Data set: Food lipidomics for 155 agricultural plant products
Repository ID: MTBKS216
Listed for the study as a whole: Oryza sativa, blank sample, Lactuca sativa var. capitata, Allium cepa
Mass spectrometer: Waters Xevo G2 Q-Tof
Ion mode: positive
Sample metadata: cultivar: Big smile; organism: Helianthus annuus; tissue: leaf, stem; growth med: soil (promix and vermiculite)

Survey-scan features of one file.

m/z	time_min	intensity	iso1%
616.400	1.75	4.4e2	-
556.449	1.75	3.3e2	-
619.429	1.76	6.6e2	-
556.439	1.76	5.5e2	-
846.501	1.76	3.6e2	-
274.157	1.76	9.2e2	-
349.255	1.76	4.3e2	-
197.000	1.76	3.3e2	-
602.432	1.77	6.3e2	-
512.413	1.77	5.4e2	-
367.260	1.77	5.4e2	-
601.412	1.77	1.6e3	-
856.550	1.77	1.2e3	-
190.959	1.77	5.8e2	-
845.507	1.77	5.2e2	-
532.371	1.77	4.8e2	-
171.148	1.77	3.6e2	-
856.538	1.78	1.1e3	72
535.374	1.78	3.9e2	-
118.091	1.78	3.5e2	-
518.337	1.79	1.4e3	-
229.237	1.79	7.8e2	-
533.360	1.79	7.6e2	-
263.235	1.79	7.2e2	-
620.404	1.79	6.0e2	-
149.023	1.79	4.9e2	-
499.334	1.79	4.6e2	-
861.504	1.79	3.8e2	-
854.525	1.79	3.6e2	-
809.453	1.79	3.6e2	-
532.350	1.80	1.2e3	-
747.453	1.80	6.7e2	-
337.273	1.80	6.1e2	-
574.365	1.80	6.1e2	-
615.395	1.80	4.4e2	-
604.404	1.80	3.3e2	-
747.423	1.81	1.1e3	-
748.437	1.81	4.6e2	-
848.505	1.81	4.1e2	-
499.319	1.82	6.8e2	-
